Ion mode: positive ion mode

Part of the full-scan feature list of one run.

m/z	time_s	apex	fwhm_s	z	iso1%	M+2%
169.976	628	1.7e1	6	-	-	-
269.182	628	1.0e1	5	-	-	-
367.655	629	4.1e1	11	-	-	-
706.836	629	2.0e1	7	-	-	-
285.126	629	1.9e1	3	-	-	-
730.793	629	1.2e1	5	-	-	-
1370.769	629	1.1e1	4	-	-	-
830.213	629	1.2e1	4	-	-	-
660.369	630	3.0e1	6	-	-	-
404.340	630	1.3e1	2	-	-	-
1406.689	630	8.1e0	6	-	-	-
165.991	630	1.1e1	5	-	-	-
102.093	630	9.5e0	5	-	-	-
741.294	630	9.1e0	4	-	-	-
626.806	631	7.1e0	4	-	-	-
368.657	631	2.7e1	4	-	-	-
182.981	631	2.2e1	5	-	-	-
336.265	631	2.2e1	7	-	-	-
478.279	631	1.0e1	4	-	-	-
572.238	631	9.1e0	4	-	-	-
813.208	631	9.1e0	5	-	-	-
521.282	632	1.8e1	6	-	-	-
365.651	632	1.4e1	11	-	-	-
112.517	632	1.1e1	7	-	-	-
1152.628	632	6.2e0	5	-	-	-
128.955	632	4.6e1	28	-	-	-
159.969	632	1.2e1	9	-	-	-
154.994	633	2.3e1	5	-	-	-
184.988	634	2.7e1	6	-	-	-
452.255	634	2.1e1	7	-	-	-
453.242	634	1.1e1	3	-	-	-
117.959	634	1.3e1	8	-	-	-
412.216	635	1.3e1	6	-	-	-
704.846	636	1.1e1	6	-	-	-
577.291	636	1.0e1	5	-	-	-
468.312	636	8.1e0	5	-	-	-
154.988	636	2.5e1	4	-	-	-
169.982	636	1.5e1	7	-	-	-
100.014	637	1.3e1	5	-	-	-
354.277	637	5.3e1	6	-	-	-
392.608	637	8.6e0	4	-	-	-
101.068	638	9.0e0	9	-	-	-
366.660	638	8.0e0	4	-	-	-
113.965	638	5.2e1	5	-	-	-
335.259	638	4.7e1	14	-	-	-
705.847	638	1.8e1	5	-	-	-
477.287	639	4.7e1	5	-	-	-
369.147	639	9.1e0	4	-	-	-
113.018	639	1.6e1	6	-	-	-
368.659	639	1.1e1	4	-	-	-
701.358	640	1.5e1	8	-	-	-
286.128	640	1.3e1	7	-	-	-
158.002	640	1.3e1	9	-	-	-
186.959	640	4.8e1	7	-	-	-
139.989	640	2.8e1	3	-	-	-
112.521	640	1.9e1	8	-	-	-
262.225	640	1.0e1	4	-	-	-
303.893	640	8.1e0	3	-	-	-
141.003	641	1.5e1	5	-	-	-
153.987	641	1.1e1	7	-	-	-
287.627	641	8.4e0	4	-	-	-
477.280	642	3.3e1	6	-	-	-
143.963	642	2.3e1	5	-	-	-
366.642	642	1.0e1	4	-	-	-
242.888	642	7.1e0	5	-	-	-
112.965	643	1.4e1	6	-	-	-
286.628	643	1.2e1	2	-	-	-
1016.528	643	1.0e1	6	1	40	-
101.505	643	9.1e0	4	-	-	-
261.224	643	3.3e1	9	-	-	-
394.102	643	6.1e0	2	-	-	-
677.394	644	1.4e1	7	-	-	-
695.412	644	2.6e1	3	-	-	-
125.970	645	6.8e0	2	-	-	-
139.990	645	3.2e1	2	-	-	-
677.381	645	1.2e1	2	-	-	-
366.147	646	1.8e1	4	-	-	-
577.277	646	3.0e1	4	1	41	-
171.994	647	1.0e1	4	-	-	-
241.886	647	3.3e1	6	-	-	-
140.996	647	1.8e1	8	-	-	-
112.961	647	1.4e1	4	-	-	-
368.660	647	9.1e0	4	-	-	-
695.418	648	2.2e1	5	-	-	-
111.983	648	2.1e1	5	-	-	-
154.997	648	1.9e1	5	-	-	-
1016.554	649	1.7e1	4	-	-	-
145.959	649	1.4e1	4	-	-	-
366.385	649	9.1e0	6	-	-	-
1046.543	650	1.4e1	8	-	-	-
521.274	650	1.4e1	7	-	-	-
169.977	650	1.2e1	5	-	-	-
139.991	651	3.7e1	21	-	-	-
182.988	651	2.1e1	6	-	-	-
452.258	651	1.4e1	3	-	-	-
145.935	651	1.1e1	6	-	-	-
138.977	651	7.1e0	5	-	-	-
351.153	651	1.2e1	4	-	-	-
242.892	651	7.1e0	5	-	-	-
1016.529	652	1.8e1	7	-	-	-
331.140	652	9.1e0	5	-	-	-
412.222	652	7.1e0	3	-	-	-
113.965	652	5.4e1	15	-	-	-
184.989	653	2.8e1	4	-	-	-
112.965	653	1.4e1	4	-	-	-
111.978	653	1.2e1	5	-	-	-
101.072	653	8.9e0	5	-	-	-
143.002	654	7.1e0	3	-	-	-
143.960	655	2.2e1	5	-	-	-
143.964	656	2.7e1	9	-	-	-
159.965	656	1.7e1	9	-	-	-
169.983	656	1.4e1	5	-	-	-
279.220	656	8.1e0	7	-	-	-
335.254	657	1.8e1	3	-	-	-
186.964	657	4.3e1	4	-	-	-
128.955	658	5.0e1	14	-	-	-
527.245	658	3.2e1	5	-	-	-
366.383	658	1.7e1	5	-	-	-
775.396	658	7.1e0	3	-	-	-
776.450	658	6.1e0	4	-	-	-
111.983	658	1.7e1	4	-	-	-
1016.540	658	1.5e1	3	-	-	-
469.233	659	3.2e1	5	-	-	-
117.959	659	1.0e1	8	-	-	-
499.335	659	1.0e1	4	-	-	-
139.986	659	3.6e1	7	-	-	-
154.994	659	2.4e1	5	-	-	-
158.001	659	9.5e0	4	-	-	-
263.243	659	9.1e0	4	-	-	-
267.969	660	6.1e0	6	-	-	-
100.509	660	3.7e1	72	-	-	-
169.980	661	1.4e1	17	-	-	-
469.129	661	1.0e1	4	-	-	-
560.197	661	9.1e0	4	-	-	-
113.015	662	1.5e1	4	-	-	-
300.984	663	9.6e0	5	-	-	-
101.509	663	7.8e0	5	-	-	-
102.031	663	7.4e0	8	-	-	-
117.962	663	1.2e1	10	-	-	-
128.952	664	3.5e1	7	-	-	-
559.178	664	2.2e1	3	-	-	-
112.519	664	2.1e1	5	-	-	-
470.253	664	1.2e1	4	-	-	-
126.967	664	8.1e0	7	-	-	-
775.393	665	8.1e0	3	-	-	-
110.019	665	4.2e1	83	-	-	-
634.213	665	1.1e1	4	-	-	-
280.091	665	7.1e0	5	-	-	-
632.201	666	3.5e1	5	-	-	-
113.018	666	1.4e1	4	-	-	-
111.983	667	2.4e1	5	-	-	-
282.916	667	7.1e0	5	-	-	-
186.964	667	3.9e1	5	-	-	-
184.989	667	3.6e1	15	-	-	-
635.215	668	3.6e1	9	-	-	-
100.016	668	1.3e1	6	-	-	-
143.963	668	2.4e1	12	-	-	-
115.970	668	2.4e1	8	-	-	-
287.639	668	1.5e1	5	-	-	-
240.106	669	2.1e1	5	-	-	-
338.272	669	1.1e1	6	-	-	-
460.307	669	7.1e0	6	-	-	-
622.268	669	6.1e0	5	-	-	-
156.985	669	1.6e1	5	-	-	-
479.295	670	5.3e1	3	-	-	-
158.002	670	9.6e0	4	-	-	-
102.090	670	7.1e0	5	-	-	-
186.961	671	5.1e1	3	-	-	-
775.416	671	7.1e0	6	-	-	-
112.968	671	1.2e1	4	-	-	-
412.207	672	1.1e1	4	-	-	-
497.313	672	4.7e1	4	-	-	-
523.293	672	4.5e1	4	-	-	-
527.237	672	2.3e1	3	-	-	-
522.695	672	9.1e0	3	-	-	-
354.272	673	2.8e1	4	-	-	-
155.003	673	2.0e1	4	-	-	-
563.178	673	1.0e1	3	-	-	-
110.022	673	3.7e1	7	-	-	-
532.365	673	2.4e1	5	-	-	-
140.995	673	1.4e1	4	-	-	-
263.233	673	1.0e1	8	-	-	-
114.972	673	9.1e0	9	-	-	-
532.357	674	2.3e1	8	-	-	-
101.068	674	8.3e0	5	-	-	-
186.965	675	4.5e1	4	-	-	-
470.242	675	3.1e1	5	-	-	-
165.994	675	1.4e1	3	-	-	-
560.380	675	1.1e1	6	-	-	-
537.295	675	3.7e1	7	-	-	-
489.261	675	3.0e1	3	-	-	-
535.225	675	1.4e1	5	-	-	-
145.930	676	6.6e0	5	-	-	-
527.240	676	3.8e1	8	-	-	-
302.977	676	1.5e1	5	-	-	-
619.246	676	1.1e1	7	-	-	-
658.078	676	7.1e0	5	-	-	-
354.275	677	3.0e1	5	-	-	-
506.265	677	2.7e1	10	-	-	-
259.204	677	2.7e1	4	-	-	-
280.088	677	1.0e1	5	-	-	-
527.247	677	4.1e1	6	-	-	-
559.173	677	3.7e1	7	-	-	-
563.197	677	3.0e1	4	-	-	-
1009.502	677	2.3e1	6	-	-	-
561.393	677	9.1e0	5	-	-	-
274.864	677	6.1e0	4	-	-	-
558.179	678	4.3e1	7	-	-	-
469.130	678	2.1e1	5	-	-	-
111.978	678	1.5e1	4	-	-	-
560.190	678	3.0e1	5	-	-	-
154.997	678	2.8e1	4	-	-	-
490.271	678	1.5e1	5	-	-	-
470.248	679	3.2e1	3	-	-	-
467.123	679	1.7e1	4	-	-	-
482.333	679	1.6e1	4	-	-	-
128.953	680	3.3e1	14	-	-	-
182.974	680	2.4e1	3	-	-	-
113.018	680	1.8e1	11	-	-	-
138.984	680	1.2e1	4	-	-	-
140.995	681	1.6e1	8	-	-	-
392.175	681	9.1e0	6	-	-	-
633.208	682	4.3e1	9	-	-	-
337.276	682	4.1e1	5	-	-	-
620.267	682	1.1e1	4	-	-	-
635.203	682	4.9e1	7	-	-	-
186.962	682	4.5e1	9	-	-	-
336.268	682	3.9e1	4	-	-	-
412.217	682	3.1e1	5	-	-	-
184.989	682	3.1e1	11	-	-	-
460.292	682	2.1e1	8	-	-	-
452.246	683	4.8e1	6	-	-	-
111.521	683	3.0e1	64	-	-	-
508.279	683	1.6e1	12	-	-	-
580.297	683	4.0e1	9	-	-	-
144.985	683	1.3e1	6	-	-	-
289.627	683	1.0e1	7	-	-	-
229.051	684	1.7e1	11	-	-	-
287.133	684	1.7e1	5	-	-	-
278.631	684	1.7e1	3	-	-	-
241.200	684	6.7e0	5	-	-	-
633.198	685	4.2e1	5	-	-	-
471.149	685	1.3e1	4	-	-	-
580.284	685	4.8e1	9	1	45	-
637.192	685	2.2e1	6	-	-	-
101.071	685	9.1e0	6	-	-	-
489.262	686	3.7e1	6	-	-	-
113.017	686	1.9e1	12	-	-	-
601.270	686	1.4e1	5	-	-	-
138.977	686	6.4e0	5	-	-	-
115.968	687	2.3e1	8	-	-	-
522.928	687	1.1e1	5	-	-	-
539.745	687	9.1e0	4	-	-	-
546.364	688	5.0e1	7	-	-	-
568.233	688	3.8e1	7	-	-	-
569.244	688	2.8e1	4	-	-	-
125.966	688	1.0e1	5	-	-	-
282.918	688	8.1e0	5	-	-	-
497.316	688	4.5e1	14	-	-	-
619.247	688	2.5e1	7	-	-	-
561.196	688	2.3e1	4	-	-	-
634.196	688	1.5e1	4	-	-	-
532.352	689	4.7e1	11	-	-	-
545.776	689	1.4e1	7	-	-	-
460.281	689	1.4e1	3	-	-	-
574.252	689	1.0e1	6	-	-	-
145.952	689	1.0e1	3	-	-	-
538.303	689	4.9e1	7	-	-	-
115.964	689	2.1e1	13	-	-	-
524.287	689	1.6e1	8	-	-	-
100.016	689	1.1e1	5	-	-	-
560.383	690	2.7e1	5	-	-	-
488.248	690	3.9e1	6	-	-	-
569.235	691	2.9e1	6	-	-	-
143.962	691	2.3e1	16	-	-	-
543.298	691	1.6e1	4	-	-	-
635.207	692	2.8e1	6	-	-	-
563.183	692	1.2e1	3	-	-	-
533.365	692	1.3e1	7	-	-	-
354.273	693	5.4e1	3	-	-	-
186.965	693	4.5e1	7	-	-	-
507.282	693	3.6e1	3	-	-	-
561.190	693	2.1e1	4	-	-	-
223.986	693	1.4e1	5	-	-	-
145.949	693	1.3e1	4	-	-	-
560.388	693	1.4e1	7	-	-	-
169.979	693	9.8e0	4	-	-	-
139.990	694	5.0e1	14	-	-	-
259.207	694	2.6e1	5	-	-	-
130.966	694	2.4e1	2	-	-	-
569.246	694	2.3e1	10	-	-	-
488.249	694	5.0e1	6	-	-	-
558.181	694	2.4e1	6	-	-	-
505.261	695	2.6e1	7	-	-	-
338.276	695	1.8e1	4	-	-	-
169.975	695	1.3e1	5	-	-	-
279.231	695	2.9e1	4	-	-	-
186.962	696	4.1e1	4	-	-	-
140.958	696	1.2e1	4	-	-	-
141.959	696	4.4e1	8	-	-	-
354.281	696	3.4e1	6	-	-	-
982.545	696	7.1e0	4	-	-	-
336.271	697	3.8e1	4	-	-	-
568.228	697	2.9e1	5	-	-	-
145.960	697	1.5e1	9	-	-	-
467.128	697	1.4e1	4	-	-	-
302.977	697	1.1e1	7	-	-	-
111.521	698	2.6e1	3	-	-	-
580.293	698	2.0e1	4	-	-	-
480.302	698	1.8e1	4	-	-	-
243.888	698	1.2e1	5	-	-	-
337.161	698	6.1e0	4	-	-	-
186.967	699	4.3e1	4	-	-	-
507.280	699	4.1e1	6	-	-	-
101.012	700	7.1e0	4	-	-	-
165.990	700	2.1e1	5	-	-	-
508.291	701	1.7e1	6	-	-	-
529.261	701	1.4e1	6	-	-	-
201.008	701	6.1e0	4	-	-	-
112.520	701	2.1e1	7	-	-	-
100.011	702	1.4e1	9	-	-	-
101.069	702	1.2e1	6	-	-	-
137.966	702	1.0e1	8	-	-	-
568.235	703	1.8e1	6	-	-	-
117.959	703	8.1e0	3	-	-	-
337.279	704	5.2e1	14	-	-	-
354.275	704	2.6e1	7	-	-	-
532.349	704	2.2e1	5	-	-	-
112.516	704	1.5e1	3	-	-	-
338.292	704	1.0e1	6	-	-	-
336.275	705	3.7e1	5	-	-	-
261.222	705	3.3e1	5	-	-	-
113.015	705	2.1e1	10	-	-	-
169.976	705	1.1e1	5	-	-	-
651.236	705	8.1e0	5	-	-	-
182.979	706	3.0e1	6	-	-	-
115.964	706	2.4e1	5	-	-	-
241.886	706	2.4e1	7	-	-	-
130.969	707	2.5e1	11	-	-	-
117.964	707	1.4e1	3	-	-	-
145.958	707	1.2e1	3	-	-	-
113.967	708	5.2e1	8	-	-	-
184.987	708	3.6e1	17	-	-	-
223.988	708	1.2e1	4	-	-	-
101.508	708	8.7e0	6	-	-	-
186.969	709	4.4e1	4	-	-	-
542.425	709	1.2e1	4	1	42	-
110.521	709	9.1e0	3	-	-	-
433.236	709	4.1e1	5	-	-	-
139.989	710	5.0e1	15	-	-	-
616.473	710	2.3e1	6	-	-	-
481.379	710	8.1e0	5	-	-	-
599.449	710	6.1e0	5	-	-	-
241.890	711	2.7e1	4	-	-	-
113.018	711	1.8e1	4	-	-	-
572.443	711	3.6e1	10	-	-	-
489.152	711	1.1e1	3	-	-	-
336.278	712	2.7e1	4	-	-	-
115.967	712	2.3e1	5	-	-	-
124.958	712	1.0e1	3	-	-	-
128.954	712	2.8e1	10	-	-	-
223.994	712	1.3e1	5	-	-	-
577.394	712	1.2e1	4	-	-	-
111.522	713	3.5e1	19	-	-	-
140.991	713	2.1e1	5	-	-	-
542.430	713	2.1e1	4	-	-	-
511.383	713	1.7e1	10	-	-	-
471.252	713	1.5e1	4	-	-	-
117.958	713	1.0e1	4	-	-	-
139.992	713	4.3e1	7	-	-	-
533.365	713	2.3e1	6	-	-	-
159.964	713	1.0e1	5	-	-	-
322.301	714	2.2e1	6	-	-	-
111.981	714	1.5e1	6	-	-	-
503.357	714	1.3e1	9	-	-	-
282.908	714	6.8e0	4	-	-	-
291.257	714	5.0e1	6	-	-	-
498.400	714	4.4e1	8	-	-	-
468.390	714	3.3e1	11	-	-	-
337.282	715	2.1e1	4	-	-	-
112.965	715	9.6e0	8	-	-	-
402.298	716	5.1e1	5	-	-	-
313.240	716	5.0e1	12	-	-	-
467.365	716	3.0e1	7	-	-	-
367.335	716	2.0e1	4	-	-	-
117.964	716	1.0e1	4	-	-	-
349.296	716	2.2e1	4	-	-	-
542.441	716	1.7e1	3	-	-	-
459.334	717	3.9e1	15	-	-	-
113.016	717	2.4e1	13	-	-	-
424.359	717	4.9e1	8	-	-	-
165.987	717	1.5e1	5	-	-	-
169.977	717	1.4e1	4	-	-	-
543.429	717	7.1e0	3	-	-	-
352.314	718	3.1e1	6	-	-	-
140.999	718	3.0e1	15	-	-	-
371.279	718	2.3e1	4	-	-	-
142.999	718	7.1e0	5	-	-	-
579.291	719	4.8e1	6	-	-	-
258.888	719	1.1e1	4	-	-	-
